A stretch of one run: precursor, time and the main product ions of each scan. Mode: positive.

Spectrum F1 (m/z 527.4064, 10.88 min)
mass/charge: 119.082; 120.086; 145.104; 151.077; 175.165; 179.187; 195.129; 243.134; 244.160; 260.166; 403.315; 456.440; 521.223; 524.475; 525.373; 525.408; 527.407
Intensity: 7; 9; 5; 5; 6; 5; 5; 100; 7; 14; 5; 6; 5; 6; 9; 15; 53

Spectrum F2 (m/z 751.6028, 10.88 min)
mass/charge: 96.093; 165.168; 175.122; 191.180; 229.117; 231.136; 273.188; 283.262; 300.166; 309.279; 310.285; 311.291; 379.308; 412.248; 603.404; 635.606; 747.588; 747.664; 748.594; 749.527; 749.604; 751.601
Intensity: 3; 3; 2; 4; 3; 3; 3; 5; 2; 12; 9; 3; 3; 2; 3; 3; 2; 3; 4; 3; 6; 100

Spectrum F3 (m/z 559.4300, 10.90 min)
mass/charge: 135.117; 162.094; 169.082; 193.083; 199.124; 216.925; 219.135; 237.211; 241.154; 259.956; 261.144; 263.256; 275.159; 276.164; 277.168; 289.170; 303.164; 303.190; 412.365; 436.381; 522.498; 559.427
Intensity: 3; 2; 3; 2; 2; 3; 2; 2; 2; 2; 10; 2; 100; 23; 6; 2; 2; 5; 3; 2; 2; 18

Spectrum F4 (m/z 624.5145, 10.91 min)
mass/charge: 149.100; 151.077; 151.110; 157.097; 183.097; 188.141; 195.093; 201.126; 210.115; 257.226; 261.191; 295.189; 317.171; 343.215; 433.343; 621.446; 621.536; 622.048; 622.450; 622.526; 622.619; 624.521
Intensity: 7; 8; 13; 8; 13; 8; 10; 9; 10; 9; 7; 15; 32; 9; 10; 100; 13; 7; 86; 10; 9; 13

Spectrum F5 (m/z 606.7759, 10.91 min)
mass/charge: 115.074; 117.092; 157.123; 175.133; 233.174; 291.214; 319.187; 331.234; 380.239; 389.255; 429.276; 438.289; 438.787; 445.277; 447.287; 448.294; 505.332; 506.336; 563.375; 564.376; 603.455; 604.461
Intensity: 61; 59; 37; 38; 90; 29; 33; 25; 48; 58; 21; 26; 27; 39; 100; 32; 74; 41; 58; 28; 89; 57

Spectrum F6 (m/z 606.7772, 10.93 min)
mass/charge: 87.044; 115.077; 117.092; 175.133; 211.094; 215.146; 233.172; 244.166; 291.216; 313.200; 319.187; 365.133; 389.248; 447.291; 487.317; 503.323; 505.333; 506.344; 525.344; 563.384; 603.459; 604.465
Intensity: 25; 34; 78; 69; 35; 53; 81; 31; 54; 24; 40; 34; 67; 100; 27; 26; 80; 28; 25; 72; 56; 45

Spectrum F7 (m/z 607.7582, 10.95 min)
mass/charge: 117.091; 157.125; 175.132; 186.120; 215.140; 233.175; 291.209; 313.203; 389.247; 390.255; 409.267; 409.755; 438.288; 438.786; 447.291; 448.289; 505.332; 506.333; 563.378; 564.380; 604.457; 605.455
Intensity: 34; 24; 41; 21; 20; 65; 19; 18; 54; 19; 18; 23; 20; 33; 100; 34; 49; 23; 48; 29; 18; 31

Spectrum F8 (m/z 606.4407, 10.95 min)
mass/charge: 115.075; 117.091; 157.120; 175.132; 186.126; 233.176; 319.186; 320.188; 331.207; 380.244; 389.249; 409.267; 429.278; 438.285; 447.290; 503.321; 505.339; 506.343; 561.361; 563.374; 603.450; 604.457
Intensity: 38; 22; 40; 63; 40; 44; 81; 22; 29; 32; 65; 33; 25; 38; 100; 25; 56; 35; 21; 57; 67; 47

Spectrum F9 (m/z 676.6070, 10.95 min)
mass/charge: 97.056; 149.132; 163.073; 166.158; 211.158; 233.076; 268.184; 283.260; 284.266; 307.263; 311.291; 337.104; 338.108; 365.134; 366.137; 366.274; 379.251; 395.276; 395.364; 608.482; 643.431; 676.613
Intensity: 1; 2; 2; 1; 1; 2; 1; 100; 19; 4; 2; 30; 2; 62; 7; 1; 1; 1; 3; 2; 3; 3

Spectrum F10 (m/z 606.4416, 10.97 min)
mass/charge: 117.093; 157.123; 175.131; 211.094; 233.174; 313.204; 319.189; 320.188; 331.208; 365.136; 389.252; 429.278; 438.287; 447.289; 448.303; 496.319; 504.306; 505.336; 525.352; 563.380; 603.460; 604.464
Intensity: 34; 47; 61; 19; 65; 21; 61; 38; 25; 20; 48; 26; 20; 100; 18; 20; 18; 59; 23; 46; 75; 63

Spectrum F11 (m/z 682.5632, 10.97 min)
mass/charge: 111.080; 233.077; 233.148; 267.117; 337.103; 338.105; 343.223; 363.260; 365.134; 365.201; 366.136; 367.141; 399.206; 400.216; 401.231; 402.230; 441.327; 545.406; 550.385; 679.544; 680.551; 682.563
Intensity: 6; 4; 3; 3; 28; 13; 3; 4; 69; 3; 37; 4; 7; 4; 10; 4; 4; 4; 4; 23; 10; 100

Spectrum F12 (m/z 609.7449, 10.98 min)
mass/charge: 117.092; 186.121; 211.096; 215.146; 273.181; 291.218; 329.209; 371.243; 389.250; 409.266; 429.277; 438.295; 447.294; 448.292; 467.307; 496.829; 505.333; 506.344; 563.380; 607.466; 607.549; 609.742
Intensity: 12; 8; 11; 9; 11; 9; 9; 9; 24; 17; 14; 16; 29; 12; 14; 9; 30; 9; 17; 25; 11; 100

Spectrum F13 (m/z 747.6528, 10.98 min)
mass/charge: 113.132; 133.085; 177.114; 184.071; 227.198; 262.249; 263.257; 266.256; 309.278; 309.325; 310.281; 311.290; 312.297; 465.375; 546.509; 547.401; 678.591; 745.164; 745.501; 745.575; 745.664; 747.652
Intensity: 2; 6; 3; 3; 2; 7; 3; 2; 100; 3; 30; 6; 4; 2; 2; 2; 2; 2; 2; 6; 2; 3

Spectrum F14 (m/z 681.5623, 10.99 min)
mass/charge: 183.107; 239.173; 267.120; 283.263; 284.261; 285.272; 299.165; 337.104; 338.107; 339.113; 365.135; 366.143; 367.144; 369.234; 369.359; 371.241; 395.364; 401.228; 678.505; 679.551; 679.610; 681.564
Intensity: 2; 2; 5; 5; 3; 3; 2; 24; 7; 2; 74; 12; 3; 2; 2; 2; 2; 5; 4; 15; 3; 100

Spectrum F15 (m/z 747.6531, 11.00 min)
mass/charge: 133.086; 217.160; 252.096; 262.251; 263.251; 281.265; 309.277; 310.284; 311.294; 463.305; 465.374; 473.365; 547.418; 730.652; 744.510; 744.568; 744.833; 745.170; 745.545; 745.570; 745.849; 747.643
Intensity: 4; 2; 2; 8; 4; 3; 100; 24; 7; 2; 2; 2; 2; 2; 3; 5; 2; 3; 8; 8; 3; 4

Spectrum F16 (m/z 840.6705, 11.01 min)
mass/charge: 89.055; 177.114; 183.212; 223.208; 227.200; 228.202; 229.204; 233.172; 251.174; 283.266; 351.277; 403.306; 495.404; 527.396; 585.295; 701.494; 751.438; 836.615; 837.648; 838.537; 838.668; 840.664
Intensity: 6; 6; 10; 6; 100; 11; 8; 8; 8; 7; 7; 6; 6; 8; 6; 6; 6; 8; 13; 6; 6; 49

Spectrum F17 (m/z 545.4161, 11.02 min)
mass/charge: 95.086; 121.067; 199.166; 200.170; 228.197; 231.099; 233.113; 233.153; 234.119; 235.121; 235.166; 237.126; 249.146; 259.126; 261.146; 262.145; 276.164; 283.265; 337.106; 543.404; 543.431; 545.417
Intensity: 6; 5; 21; 6; 6; 8; 100; 5; 17; 12; 5; 5; 6; 16; 15; 5; 6; 6; 5; 11; 13; 62

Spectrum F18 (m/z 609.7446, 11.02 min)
mass/charge: 117.090; 118.092; 175.131; 186.124; 233.175; 302.208; 329.209; 331.213; 351.224; 351.730; 380.744; 389.247; 390.244; 423.359; 447.286; 496.335; 505.333; 563.371; 564.373; 607.467; 607.516; 609.743
Intensity: 23; 9; 12; 9; 15; 9; 12; 11; 13; 9; 11; 26; 14; 10; 16; 10; 31; 23; 12; 25; 14; 100

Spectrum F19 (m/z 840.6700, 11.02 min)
mass/charge: 117.090; 131.084; 163.074; 169.121; 181.120; 201.157; 219.138; 227.198; 228.201; 327.206; 341.301; 473.366; 527.405; 595.504; 628.425; 796.572; 836.622; 837.545; 837.625; 838.600; 838.690; 840.668
Intensity: 5; 5; 6; 7; 8; 5; 9; 100; 13; 5; 5; 5; 5; 5; 6; 5; 9; 5; 7; 8; 9; 68

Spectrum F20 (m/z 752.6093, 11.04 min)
mass/charge: 99.041; 133.088; 145.115; 169.081; 227.199; 228.203; 233.231; 293.211; 310.286; 311.292; 349.229; 385.235; 429.277; 461.307; 483.362; 679.438; 707.845; 717.524; 749.493; 749.602; 750.566; 752.606
Intensity: 4; 5; 3; 3; 34; 15; 3; 3; 10; 13; 4; 4; 4; 4; 3; 3; 4; 4; 4; 4; 7; 100

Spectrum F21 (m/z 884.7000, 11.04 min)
mass/charge: 133.087; 139.112; 163.153; 175.131; 203.130; 227.200; 228.201; 261.165; 283.265; 309.186; 315.248; 353.217; 359.294; 365.144; 488.335; 545.413; 573.432; 587.349; 825.594; 881.687; 882.706; 884.697
Intensity: 17; 5; 6; 6; 9; 100; 7; 6; 13; 6; 8; 6; 7; 6; 7; 8; 11; 7; 5; 9; 9; 36

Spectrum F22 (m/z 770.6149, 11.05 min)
mass/charge: 109.101; 129.159; 184.084; 260.139; 283.263; 284.268; 285.264; 295.197; 348.167; 425.329; 485.298; 486.315; 573.455; 629.439; 643.433; 766.570; 767.489; 767.600; 768.066; 768.605; 768.858; 770.620
Intensity: 5; 5; 6; 5; 5; 7; 5; 5; 6; 6; 5; 6; 5; 8; 7; 10; 6; 47; 5; 65; 5; 100

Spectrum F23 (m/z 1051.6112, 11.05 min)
mass/charge: 324.219; 380.256; 453.017; 454.020; 455.021; 509.121; 510.110; 527.102; 534.372; 583.165; 627.373; 639.232; 655.471; 695.328; 699.471; 780.407; 826.486; 827.439; 956.570; 1049.525; 1049.593; 1051.614
Intensity: 4; 4; 8; 4; 5; 4; 3; 4; 4; 7; 4; 6; 3; 3; 4; 4; 4; 5; 4; 6; 41; 100

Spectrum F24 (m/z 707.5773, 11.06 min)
mass/charge: 122.910; 226.955; 227.201; 239.140; 283.262; 309.280; 310.276; 311.286; 312.295; 365.134; 366.138; 395.254; 395.371; 448.324; 496.416; 673.468; 703.498; 704.551; 704.631; 705.498; 705.543; 707.579
Intensity: 3; 3; 8; 2; 4; 3; 6; 9; 8; 54; 14; 4; 3; 2; 2; 3; 2; 2; 4; 3; 8; 100

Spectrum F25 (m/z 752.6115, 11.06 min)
mass/charge: 113.123; 165.158; 183.141; 207.135; 213.162; 227.199; 228.201; 283.264; 309.285; 310.285; 311.295; 313.301; 315.290; 363.131; 411.367; 469.296; 497.379; 604.377; 748.496; 749.516; 750.630; 752.607
Intensity: 3; 3; 3; 4; 6; 59; 8; 4; 6; 8; 5; 5; 5; 3; 4; 3; 4; 3; 4; 8; 5; 100

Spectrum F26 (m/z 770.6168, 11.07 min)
mass/charge: 109.103; 120.965; 151.112; 153.056; 184.073; 190.095; 226.956; 227.133; 283.262; 284.261; 309.281; 327.693; 428.244; 485.283; 487.296; 503.351; 705.514; 766.602; 767.606; 768.601; 768.691; 770.621
Intensity: 10; 6; 9; 6; 14; 6; 7; 6; 6; 12; 9; 7; 6; 10; 6; 7; 10; 8; 68; 41; 6; 100

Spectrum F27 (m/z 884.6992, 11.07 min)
mass/charge: 87.045; 99.078; 101.098; 117.090; 133.086; 157.120; 175.131; 177.111; 227.198; 227.248; 228.208; 261.168; 283.261; 285.255; 315.277; 366.137; 415.269; 417.238; 679.453; 881.687; 882.680; 884.688
Intensity: 7; 9; 7; 21; 8; 20; 14; 11; 100; 8; 24; 7; 10; 8; 8; 9; 7; 11; 8; 18; 29; 35

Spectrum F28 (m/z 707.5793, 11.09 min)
mass/charge: 87.040; 151.111; 227.199; 239.160; 277.178; 283.263; 309.276; 310.279; 311.293; 312.296; 337.096; 350.197; 365.137; 366.137; 367.130; 421.346; 443.318; 453.293; 476.321; 704.527; 705.558; 707.579
Intensity: 2; 2; 20; 2; 2; 2; 10; 8; 15; 6; 2; 2; 37; 13; 3; 2; 2; 2; 2; 5; 4; 100

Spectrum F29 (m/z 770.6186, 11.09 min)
mass/charge: 139.111; 158.968; 184.077; 191.181; 211.128; 215.174; 233.084; 260.237; 279.254; 283.266; 284.262; 285.263; 299.257; 337.112; 441.367; 489.317; 629.459; 736.532; 767.493; 767.600; 768.601; 770.617
Intensity: 9; 9; 20; 6; 9; 7; 6; 10; 8; 11; 14; 7; 6; 15; 8; 6; 7; 6; 8; 65; 55; 100

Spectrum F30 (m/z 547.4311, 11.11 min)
mass/charge: 124.085; 131.090; 147.116; 183.142; 199.143; 199.163; 223.122; 233.108; 234.118; 235.129; 236.134; 243.941; 261.150; 261.244; 262.149; 262.243; 265.267; 337.107; 338.104; 387.223; 545.416; 547.435
Intensity: 9; 6; 7; 9; 6; 7; 7; 24; 11; 100; 10; 7; 13; 6; 13; 7; 6; 9; 11; 6; 13; 28

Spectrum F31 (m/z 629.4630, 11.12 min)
mass/charge: 135.118; 189.098; 203.174; 233.080; 283.263; 284.265; 285.158; 309.269; 315.134; 319.189; 325.196; 339.197; 343.226; 347.220; 350.219; 373.231; 505.343; 552.853; 626.480; 627.459; 627.495; 629.468
Intensity: 7; 9; 9; 17; 100; 10; 11; 9; 8; 28; 7; 9; 9; 9; 9; 12; 8; 9; 7; 10; 16; 45

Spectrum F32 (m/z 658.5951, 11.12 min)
mass/charge: 121.102; 130.090; 176.116; 245.136; 289.141; 301.183; 309.278; 310.283; 311.293; 312.301; 319.186; 320.182; 345.197; 345.236; 346.245; 359.214; 373.197; 373.232; 375.217; 401.223; 403.251; 655.496
Intensity: 5; 5; 5; 9; 5; 9; 100; 12; 51; 8; 10; 5; 5; 15; 7; 7; 5; 5; 5; 6; 15; 10

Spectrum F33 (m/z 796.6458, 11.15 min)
mass/charge: 111.115; 133.083; 135.080; 145.106; 158.968; 165.129; 177.110; 179.121; 227.201; 227.270; 228.202; 261.224; 271.259; 283.265; 284.267; 309.284; 311.273; 337.104; 495.835; 793.591; 794.605; 796.641
Intensity: 3; 2; 3; 3; 2; 2; 3; 4; 100; 4; 27; 2; 4; 5; 3; 3; 2; 2; 2; 4; 3; 40

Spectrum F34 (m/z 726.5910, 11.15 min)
mass/charge: 117.092; 135.120; 158.967; 211.094; 262.252; 283.263; 322.201; 380.740; 397.379; 399.231; 438.784; 466.297; 467.315; 489.415; 546.526; 554.898; 574.908; 679.448; 723.573; 724.496; 724.573; 726.591
Intensity: 5; 9; 6; 6; 10; 5; 4; 6; 5; 7; 5; 6; 6; 5; 5; 6; 5; 5; 48; 6; 52; 100

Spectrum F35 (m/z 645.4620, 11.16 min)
mass/charge: 107.083; 173.133; 177.127; 211.065; 233.073; 237.175; 245.138; 283.269; 311.292; 333.174; 337.102; 355.060; 358.247; 359.219; 361.230; 364.180; 387.207; 477.195; 489.780; 643.397; 643.486; 645.465
Intensity: 7; 5; 7; 7; 15; 6; 7; 21; 15; 13; 6; 7; 7; 13; 11; 7; 5; 6; 6; 7; 23; 100

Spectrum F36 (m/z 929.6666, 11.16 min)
mass/charge: 115.077; 117.089; 157.107; 157.128; 175.133; 186.126; 197.112; 233.174; 270.708; 291.212; 309.228; 331.230; 351.235; 389.271; 503.318; 621.412; 679.451; 853.590; 926.665; 927.659; 928.144; 929.666
Intensity: 19; 37; 16; 16; 22; 31; 18; 100; 18; 33; 20; 20; 16; 21; 17; 17; 18; 16; 20; 56; 32; 92

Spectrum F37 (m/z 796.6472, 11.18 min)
mass/charge: 89.059; 119.084; 133.082; 183.213; 227.200; 228.204; 229.208; 271.228; 271.255; 277.215; 283.264; 284.263; 291.228; 315.190; 341.188; 359.280; 467.360; 513.370; 660.460; 745.849; 794.638; 796.643
Intensity: 2; 2; 3; 6; 100; 14; 3; 5; 2; 3; 10; 3; 3; 3; 2; 3; 2; 2; 2; 3; 2; 37

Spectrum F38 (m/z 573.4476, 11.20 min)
mass/charge: 81.078; 105.075; 133.092; 133.106; 149.096; 163.002; 197.134; 221.149; 235.239; 261.146; 262.151; 289.176; 291.188; 337.110; 389.241; 411.217; 411.362; 412.368; 413.361; 436.379; 571.476; 573.446
Intensity: 6; 8; 6; 5; 8; 6; 5; 5; 5; 100; 14; 20; 7; 14; 6; 6; 79; 25; 6; 9; 11; 61

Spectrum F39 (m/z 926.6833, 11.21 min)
mass/charge: 99.082; 117.092; 157.125; 175.135; 186.122; 215.166; 233.175; 235.163; 291.216; 299.725; 302.206; 349.253; 387.226; 407.299; 425.313; 505.338; 790.585; 795.547; 922.014; 922.996; 923.710; 926.689
Intensity: 29; 37; 40; 85; 33; 23; 52; 35; 33; 32; 29; 37; 25; 24; 29; 23; 31; 35; 37; 24; 24; 100

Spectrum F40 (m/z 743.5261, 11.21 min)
mass/charge: 117.090; 133.085; 157.122; 175.135; 214.139; 233.178; 262.254; 309.278; 310.277; 389.253; 390.258; 447.302; 467.305; 496.321; 505.327; 544.507; 562.520; 563.379; 724.561; 740.543; 740.589; 741.561
Intensity: 14; 6; 13; 7; 8; 12; 6; 100; 8; 16; 7; 12; 9; 7; 12; 10; 6; 11; 8; 6; 6; 26

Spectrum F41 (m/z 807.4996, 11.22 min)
mass/charge: 177.113; 184.071; 283.260; 284.266; 309.282; 323.256; 337.103; 338.104; 381.260; 382.253; 493.383; 494.386; 494.465; 495.391; 805.563
Intensity: 1; 1; 4; 2; 2; 3; 31; 7; 7; 2; 100; 33; 1; 7; 1

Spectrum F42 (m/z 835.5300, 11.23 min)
mass/charge: 158.966; 227.197; 309.277; 310.288; 365.135; 366.135; 367.138; 381.253; 382.265; 493.316; 493.384; 494.383; 495.381; 764.555; 765.566; 831.624; 831.691; 832.585; 832.684; 833.598; 833.633; 833.701
Intensity: 2; 2; 10; 2; 92; 16; 2; 3; 2; 2; 100; 41; 6; 3; 3; 2; 3; 4; 2; 3; 3; 3

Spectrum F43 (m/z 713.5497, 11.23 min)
mass/charge: 83.052; 119.075; 183.208; 199.149; 207.132; 217.146; 227.198; 228.203; 262.253; 323.254; 332.197; 383.379; 403.239; 404.239; 429.264; 429.291; 709.591; 710.538; 710.589; 711.532; 711.592; 713.552
Intensity: 3; 3; 3; 4; 3; 4; 17; 7; 5; 12; 4; 5; 4; 5; 4; 4; 5; 3; 17; 8; 11; 100

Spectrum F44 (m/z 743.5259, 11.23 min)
mass/charge: 115.073; 117.092; 175.131; 233.175; 291.215; 309.277; 310.283; 389.249; 483.348; 496.324; 505.341; 544.509; 562.520; 621.421; 677.583; 679.468; 680.459; 724.575; 737.503; 738.505; 741.543; 743.535
Intensity: 11; 11; 18; 11; 9; 100; 13; 10; 10; 11; 15; 15; 11; 14; 9; 9; 9; 9; 11; 9; 24; 20

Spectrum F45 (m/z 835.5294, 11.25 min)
mass/charge: 151.114; 227.201; 295.303; 309.277; 310.280; 351.231; 365.134; 366.140; 366.249; 367.136; 381.272; 479.286; 493.385; 493.482; 494.389; 495.390; 547.398; 831.604; 832.666; 833.538; 833.596; 833.700
Intensity: 2; 3; 2; 10; 3; 2; 74; 17; 2; 3; 2; 2; 100; 3; 26; 7; 2; 2; 3; 2; 2; 2

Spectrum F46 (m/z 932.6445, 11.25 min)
mass/charge: 101.095; 117.090; 157.122; 175.131; 186.125; 215.145; 233.172; 244.165; 273.185; 291.214; 447.291; 505.335; 563.370; 737.498; 795.541; 866.669; 928.656; 929.164; 929.663; 930.169; 930.655; 932.648
Intensity: 21; 33; 24; 34; 33; 39; 45; 23; 40; 19; 20; 23; 25; 26; 24; 20; 24; 52; 92; 58; 44; 100

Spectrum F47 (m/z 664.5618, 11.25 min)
mass/charge: 85.102; 131.086; 189.055; 197.129; 201.161; 209.116; 227.198; 228.203; 275.195; 309.281; 311.291; 312.296; 325.194; 365.137; 549.349; 583.388; 661.455; 661.521; 662.388; 662.476; 662.557; 664.556
Intensity: 8; 7; 7; 12; 8; 10; 97; 18; 9; 8; 18; 14; 14; 27; 9; 12; 51; 8; 8; 20; 12; 100

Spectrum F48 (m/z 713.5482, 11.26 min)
mass/charge: 133.082; 160.072; 227.203; 228.205; 229.214; 255.053; 262.251; 301.174; 323.252; 341.118; 403.257; 427.213; 429.266; 505.329; 645.544; 695.657; 709.457; 709.593; 710.592; 711.539; 711.592; 713.551
Intensity: 4; 4; 8; 5; 5; 4; 5; 6; 14; 4; 4; 4; 6; 5; 5; 7; 4; 15; 13; 13; 14; 100

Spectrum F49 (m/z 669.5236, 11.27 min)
mass/charge: 118.078; 145.103; 189.114; 227.199; 228.199; 279.234; 309.279; 319.182; 323.254; 325.196; 343.216; 361.201; 364.821; 365.136; 366.140; 385.202; 387.265; 431.370; 666.572; 667.489; 667.537; 669.522
Intensity: 4; 5; 4; 7; 8; 5; 7; 5; 20; 7; 4; 4; 4; 10; 6; 4; 7; 4; 12; 11; 14; 100

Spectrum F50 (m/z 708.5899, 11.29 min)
mass/charge: 105.069; 133.085; 135.118; 183.171; 227.199; 228.204; 239.143; 257.028; 262.257; 283.260; 309.277; 310.282; 311.293; 312.294; 365.135; 366.138; 398.396; 705.470; 705.511; 705.562; 706.544; 708.580
Intensity: 2; 2; 2; 2; 100; 14; 2; 2; 2; 2; 3; 3; 5; 4; 60; 11; 2; 2; 2; 3; 4; 63

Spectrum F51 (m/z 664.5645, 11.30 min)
mass/charge: 110.065; 134.090; 203.140; 225.076; 227.130; 227.199; 228.204; 283.264; 311.286; 312.303; 313.311; 321.134; 325.198; 343.222; 365.131; 383.222; 465.339; 563.377; 599.464; 661.463; 661.531; 662.494
Intensity: 3; 3; 3; 4; 4; 100; 8; 3; 5; 3; 3; 3; 5; 3; 7; 5; 5; 4; 5; 13; 5; 4

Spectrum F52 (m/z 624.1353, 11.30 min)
mass/charge: 115.076; 117.090; 157.100; 175.131; 186.120; 215.163; 227.200; 228.199; 233.174; 291.213; 331.209; 351.225; 380.244; 389.247; 409.269; 447.292; 496.329; 505.332; 563.377; 621.420; 621.480; 621.535
Intensity: 28; 67; 29; 100; 29; 23; 59; 21; 73; 31; 43; 24; 21; 56; 34; 95; 28; 98; 72; 81; 49; 48

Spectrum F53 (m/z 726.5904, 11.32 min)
mass/charge: 99.078; 185.159; 250.253; 262.254; 263.256; 280.266; 285.270; 297.197; 311.297; 313.199; 390.244; 417.228; 423.360; 438.292; 471.306; 546.522; 547.533; 660.469; 708.561; 723.575; 724.575; 726.592
Intensity: 4; 3; 7; 29; 6; 3; 4; 4; 3; 4; 3; 3; 4; 4; 7; 4; 4; 3; 5; 23; 14; 100

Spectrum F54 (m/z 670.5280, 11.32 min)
mass/charge: 167.110; 175.149; 307.261; 309.284; 323.264; 325.200; 343.225; 359.182; 365.128; 383.212; 385.196; 385.232; 387.215; 387.248; 389.231; 599.462; 667.489; 667.549; 668.476; 668.526; 668.619; 670.531
Intensity: 8; 18; 11; 7; 16; 28; 16; 7; 13; 18; 8; 13; 11; 38; 13; 7; 20; 18; 8; 12; 8; 100

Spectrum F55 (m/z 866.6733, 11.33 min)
mass/charge: 121.102; 159.099; 159.117; 213.110; 215.188; 226.963; 255.231; 257.237; 283.262; 291.198; 297.275; 337.273; 445.295; 549.429; 571.449; 605.445; 732.650; 862.581; 863.266; 863.685; 864.682; 866.671
Intensity: 8; 8; 14; 9; 7; 11; 8; 7; 18; 8; 15; 8; 11; 9; 8; 9; 8; 10; 8; 30; 14; 100

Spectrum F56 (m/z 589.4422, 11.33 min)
mass/charge: 90.977; 153.000; 157.100; 159.120; 177.107; 268.200; 275.172; 283.261; 284.266; 289.173; 303.189; 304.189; 305.199; 307.265; 333.199; 337.106; 365.263; 407.212; 531.347; 587.427; 587.543; 589.440
Intensity: 6; 7; 7; 8; 7; 8; 7; 60; 8; 6; 28; 6; 7; 6; 16; 15; 6; 7; 11; 63; 10; 100

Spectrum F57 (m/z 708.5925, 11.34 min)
mass/charge: 133.085; 135.117; 147.116; 221.120; 223.183; 227.200; 228.203; 283.261; 297.168; 309.281; 311.293; 312.289; 365.134; 366.140; 367.142; 395.245; 429.242; 438.290; 705.509; 706.511; 706.587; 708.584
Intensity: 2; 1; 2; 2; 1; 100; 8; 2; 1; 2; 2; 3; 41; 3; 1; 1; 1; 1; 2; 1; 1; 44

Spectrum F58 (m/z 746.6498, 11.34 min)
mass/charge: 117.091; 184.075; 233.169; 309.277; 310.278; 311.291; 312.300; 335.182; 342.725; 353.299; 389.247; 438.284; 438.782; 447.299; 467.312; 496.332; 505.326; 738.504; 743.538; 744.556; 744.838; 746.654
Intensity: 8; 7; 3; 100; 21; 13; 4; 2; 3; 3; 3; 4; 6; 5; 5; 7; 3; 4; 7; 4; 16; 7

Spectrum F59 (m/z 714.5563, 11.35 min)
mass/charge: 114.135; 123.123; 159.115; 165.167; 173.124; 228.198; 251.124; 280.263; 283.259; 309.298; 323.255; 324.268; 334.195; 367.353; 401.226; 577.402; 629.440; 710.577; 711.553; 711.591; 712.544; 714.559
Intensity: 7; 7; 7; 8; 7; 7; 7; 10; 9; 7; 41; 9; 9; 11; 8; 8; 7; 12; 15; 9; 8; 100

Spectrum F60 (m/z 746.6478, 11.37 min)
mass/charge: 117.092; 309.278; 310.282; 311.296; 313.204; 380.242; 380.746; 389.253; 409.265; 438.291; 467.303; 496.322; 525.852; 679.460; 699.468; 737.494; 738.501; 743.522; 743.570; 744.501; 744.844; 746.648
Intensity: 5; 100; 22; 17; 6; 5; 6; 5; 6; 12; 5; 7; 7; 9; 5; 4; 8; 6; 6; 8; 31; 5

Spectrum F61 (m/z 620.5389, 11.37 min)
mass/charge: 108.082; 117.092; 147.996; 157.128; 159.119; 209.079; 227.149; 227.170; 227.199; 228.203; 233.169; 243.172; 274.262; 283.265; 307.187; 311.289; 331.214; 342.208; 447.291; 524.386; 545.363; 618.745
Intensity: 6; 7; 5; 8; 6; 5; 9; 7; 100; 18; 7; 5; 5; 8; 27; 5; 6; 5; 10; 5; 6; 6

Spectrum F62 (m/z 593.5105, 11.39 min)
mass/charge: 97.100; 109.102; 113.061; 137.094; 152.114; 183.092; 195.096; 207.130; 251.126; 251.238; 272.219; 277.180; 289.205; 307.259; 322.249; 327.333; 337.104; 367.941; 575.482; 590.440; 591.492; 593.506
Intensity: 4; 4; 4; 4; 4; 3; 4; 5; 5; 4; 3; 4; 4; 4; 4; 4; 7; 4; 5; 10; 38; 100

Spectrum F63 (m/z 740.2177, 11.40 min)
mass/charge: 99.080; 117.089; 157.122; 175.133; 186.123; 215.158; 233.174; 234.178; 244.165; 273.183; 291.216; 302.206; 389.247; 425.315; 447.290; 505.329; 563.374; 621.416; 622.423; 679.455; 737.504; 737.583
Intensity: 22; 39; 31; 86; 17; 33; 100; 23; 30; 22; 29; 35; 45; 18; 30; 45; 18; 37; 18; 38; 33; 34

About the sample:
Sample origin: Homo sapiens
Instrument: maXis
Study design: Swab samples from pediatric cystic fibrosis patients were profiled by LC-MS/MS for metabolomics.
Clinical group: pediatric cystic fibrosis
Method: maXis LC-MS/MS
Data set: Pediatric CF samples
Repository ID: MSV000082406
